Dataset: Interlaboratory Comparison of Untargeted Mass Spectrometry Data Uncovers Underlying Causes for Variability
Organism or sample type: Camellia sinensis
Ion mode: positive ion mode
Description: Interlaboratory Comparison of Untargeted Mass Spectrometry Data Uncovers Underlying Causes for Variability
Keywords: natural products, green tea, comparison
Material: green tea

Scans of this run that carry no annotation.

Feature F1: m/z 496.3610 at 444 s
Product m/z	Rel. Int.
86.097	2
104.107	61
105.111	4
184.074	100
184.113	1
185.077	6
186.079	1
258.110	3
313.274	3
419.257	1
478.328	25
479.330	7
480.333	1

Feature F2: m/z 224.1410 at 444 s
Product m/z	Rel. Int.
58.066	2
60.079	2
69.069	1
79.055	11
80.057	1
83.084	1
91.054	2
93.070	38
94.074	2
97.102	1
99.970	3
100.111	3
101.949	7
109.101	1
119.048	4
121.065	36
122.069	2
128.107	1
135.117	1
165.055	100
166.059	9
167.065	1
176.020	2
182.960	2
191.180	2

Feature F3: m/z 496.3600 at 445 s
Product m/z	Rel. Int.
86.096	2
104.107	61
105.111	4
184.074	100
185.077	7
258.109	3
313.274	3
478.328	28
479.333	9

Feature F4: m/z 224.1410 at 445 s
Product m/z	Rel. Int.
58.061	3
58.068	1
60.080	3
79.055	7
85.025	2
91.052	2
93.070	31
94.072	4
95.086	2
99.969	3
100.114	3
101.950	9
102.929	1
109.101	1
119.049	6
121.065	31
121.100	2
122.070	3
137.966	3
138.971	2
143.121	2
147.045	4
165.055	100
166.058	13
167.038	2

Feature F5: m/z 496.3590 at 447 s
Product m/z	Rel. Int.
86.093	1
104.107	61
105.113	2
184.074	100
185.078	6
186.075	2
213.164	2
224.139	2
258.110	4
260.860	2
313.272	4
335.259	2
357.147	2
363.682	2
430.243	2
478.328	25
479.331	6
480.332	2
480.365	1

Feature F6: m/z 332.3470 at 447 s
Product m/z	Rel. Int.
91.054	47
95.085	5
240.268	100
241.270	17
252.878	12
261.223	5

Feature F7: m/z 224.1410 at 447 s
Product m/z	Rel. Int.
58.067	1
60.082	3
79.055	5
91.055	3
93.070	41
94.073	6
99.969	4
100.113	4
101.949	7
101.957	2
119.047	5
120.054	1
121.065	35
122.067	3
138.971	2
141.939	2
142.978	1
165.055	100
166.057	11
182.958	2

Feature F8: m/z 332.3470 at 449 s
Product m/z	Rel. Int.
91.054	61
240.268	100
241.271	22

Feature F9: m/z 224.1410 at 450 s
Product m/z	Rel. Int.
58.067	1
66.058	1
79.055	11
81.072	1
91.053	5
93.071	37
94.075	2
95.082	2
100.111	3
101.951	9
102.928	2
119.051	6
120.057	1
121.064	32
122.070	2
137.965	2
138.973	1
141.939	3
142.977	2
143.118	1
165.055	100
166.058	10
179.128	1
182.958	2

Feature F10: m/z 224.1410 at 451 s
Product m/z	Rel. Int.
58.064	3
60.081	3
77.040	1
79.055	8
83.084	2
91.054	3
93.071	34
94.071	3
99.969	2
100.117	2
101.950	6
102.950	1
119.050	4
121.065	19
122.070	3
137.965	2
138.975	3
141.936	2
165.055	100
166.059	8
182.960	2
207.207	1

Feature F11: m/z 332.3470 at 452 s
Product m/z	Rel. Int.
91.055	43
240.268	100
241.271	20
252.876	13
252.889	10
293.209	7

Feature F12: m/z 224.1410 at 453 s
Product m/z	Rel. Int.
58.066	4
60.082	4
71.049	1
79.055	11
91.052	2
91.060	1
93.070	41
94.073	2
99.970	2
100.111	3
101.951	10
102.926	2
119.048	4
120.054	2
121.065	34
122.065	1
137.964	3
138.972	1
141.934	2
142.979	3
143.958	2
165.055	100
166.059	10
182.963	2

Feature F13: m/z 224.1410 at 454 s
Product m/z	Rel. Int.
58.065	4
60.078	3
79.054	6
91.054	4
93.070	38
94.075	2
100.113	5
101.950	10
101.969	2
102.926	2
119.049	6
121.065	39
122.069	2
125.097	1
137.965	2
142.975	2
147.045	1
165.055	100
165.084	2
166.058	8
167.069	1
182.959	2
182.974	1

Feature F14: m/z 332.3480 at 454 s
Product m/z	Rel. Int.
91.055	42
95.086	7
109.103	6
135.115	5
240.269	100
241.273	20
252.883	22
293.204	6

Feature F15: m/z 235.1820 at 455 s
Product m/z	Rel. Int.
57.069	8
123.043	5
138.068	8
154.901	6
177.053	4
177.919	5
179.107	100
180.111	12
195.086	24
195.930	21
196.089	3
197.928	5

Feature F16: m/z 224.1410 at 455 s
Product m/z	Rel. Int.
58.064	3
60.082	2
77.040	2
79.055	10
80.059	2
83.088	2
91.055	6
93.070	39
94.073	4
99.969	3
101.951	7
119.050	4
120.053	2
121.065	32
122.068	5
137.965	2
141.937	4
142.976	3
164.036	2
165.055	100
166.057	9
167.060	1
182.961	2
207.034	2

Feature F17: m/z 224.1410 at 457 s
Product m/z	Rel. Int.
58.066	4
60.081	3
77.038	3
79.054	8
91.054	2
93.070	35
94.071	2
99.971	2
100.113	4
101.948	8
101.963	3
102.092	1
116.142	2
119.049	5
120.052	2
121.066	34
122.070	5
137.966	3
142.977	2
143.119	1
152.074	2
155.072	2
159.086	2
165.055	100
166.051	4
166.061	9
182.031	1
182.960	2

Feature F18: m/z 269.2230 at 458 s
Product m/z	Rel. Int.
69.071	53
85.101	32
93.071	26
95.088	44
105.070	18
107.087	27
109.064	21
113.099	100
119.088	21
123.118	19
147.084	22
149.075	32
149.894	16
151.008	21
159.079	16
161.102	17
173.137	20
188.105	18
207.209	21
215.070	25
226.943	16
229.106	16
237.137	17
245.223	16
252.167	16
253.097	25
253.209	33
255.210	19

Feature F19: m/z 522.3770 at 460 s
Product m/z	Rel. Int.
86.096	2
104.107	62
105.110	4
184.074	100
185.077	4
258.109	3
339.280	1
339.298	1
504.344	29
505.347	8
506.349	2

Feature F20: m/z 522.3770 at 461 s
Product m/z	Rel. Int.
86.099	3
104.109	68
105.111	4
184.074	100
185.079	12
186.080	2
245.141	1
258.112	5
259.194	1
333.246	1
335.262	2
336.262	2
339.288	3
382.152	2
386.167	2
440.147	2
442.170	2
445.277	2
497.319	2
503.340	2
504.348	30
505.352	7
505.391	1
506.351	2

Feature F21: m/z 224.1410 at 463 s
Product m/z	Rel. Int.
58.066	2
60.081	2
79.055	10
81.071	2
91.052	2
93.070	27
94.074	2
99.969	2
100.113	4
101.950	12
107.082	2
119.050	2
121.066	28
122.069	3
137.968	1
138.962	2
138.973	2
141.935	2
142.976	2
144.138	1
165.055	100
166.052	5
166.062	5
167.060	1

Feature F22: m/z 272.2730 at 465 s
Product m/z	Rel. Int.
53.037	3
57.071	4
62.060	92
63.062	9
67.056	4
81.073	6
85.101	4
88.020	5
95.085	5
97.101	13
109.107	5
111.117	4
133.105	4
144.091	4
147.120	8
150.129	6
151.906	4
157.099	4
159.114	6
191.149	3
193.132	7
193.905	4
235.168	4
240.113	4
254.246	24
255.231	100
256.236	15
258.201	3

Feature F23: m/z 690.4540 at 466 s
Product m/z	Rel. Int.
184.074	100
185.074	7
186.076	2
269.172	2
335.252	1
340.187	1
357.146	9
358.160	2
519.287	2
529.386	2
581.386	1
619.412	1
671.420	2
672.431	1
673.422	5
674.426	2

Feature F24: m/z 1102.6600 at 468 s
Product m/z	Rel. Int.
120.081	49
133.064	53
184.068	12
254.114	42
263.106	16
272.125	11
280.131	100
281.131	15
295.143	16
359.160	16
365.143	12
427.198	20
455.188	59
456.180	12
473.198	18
659.273	14
659.299	13
806.352	17
937.488	17
938.394	33
986.169	17
1019.527	13
1051.509	17
1056.542	15
1065.544	26
1067.034	11
1080.576	12
1080.904	11

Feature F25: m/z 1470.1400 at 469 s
Product m/z	Rel. Int.
120.080	10
133.061	8
263.104	13
280.128	100
281.133	15
427.198	19
512.212	8
659.276	13
704.309	11
791.331	18
919.430	9
938.400	22
939.416	10
1051.492	14
1052.489	13
1150.553	11
1245.101	8
1300.642	9
1301.130	10
1301.643	13
1302.150	10
1357.156	13
1357.673	15
1358.173	20
1413.729	20
1414.219	31
1414.723	27
1415.234	13

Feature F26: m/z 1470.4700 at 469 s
Product m/z	Rel. Int.
120.082	19
133.061	17
280.131	100
281.129	22
427.192	19
427.209	10
659.286	20
791.322	11
806.353	16
938.400	33
939.404	21
1051.476	14
1052.505	14
1150.566	17
1151.557	12
1244.579	11
1244.622	13
1300.624	18
1301.134	16
1301.669	19
1357.200	10
1357.687	47
1358.185	30
1413.732	17
1414.229	32
1414.713	22
1415.231	25
1415.729	17

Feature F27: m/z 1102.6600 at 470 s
Product m/z	Rel. Int.
120.082	52
133.061	59
254.114	42
263.102	16
272.127	17
280.129	100
281.134	22
295.140	13
341.140	20
359.157	27
425.185	16
427.196	18
455.190	53
473.199	17
512.219	22
659.285	26
704.313	17
795.405	18
806.346	16
871.428	13
905.500	14
938.397	38
1019.561	15
1051.489	14
1056.896	15
1057.240	17
1064.533	14
1102.655	15

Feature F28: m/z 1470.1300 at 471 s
Product m/z	Rel. Int.
120.080	14
263.101	13
267.145	11
280.130	100
427.204	12
512.206	10
791.333	12
865.466	9
938.402	10
939.411	25
942.473	10
1051.489	20
1089.551	10
1150.548	12
1151.569	9
1177.080	17
1221.580	10
1292.135	12
1301.114	23
1301.714	10
1302.142	11
1357.676	20
1358.158	13
1358.211	18
1413.701	24
1414.207	11
1414.263	10
1414.716	23

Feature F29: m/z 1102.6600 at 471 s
Product m/z	Rel. Int.
120.080	88
121.086	17
133.064	62
254.096	16
254.113	67
272.125	34
280.130	100
295.150	17
335.256	29
427.204	40
455.187	62
484.220	24
641.139	17
659.288	26
765.345	20
789.321	18
895.804	28
929.178	19
937.814	25
938.394	26
939.396	21
975.954	24
1019.858	21
1057.198	25
1066.000	24
1073.164	21
1080.877	19
1081.165	17

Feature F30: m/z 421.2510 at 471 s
Product m/z	Rel. Int.
146.983	31
203.045	11
221.055	13
321.144	100
322.147	14
323.152	3
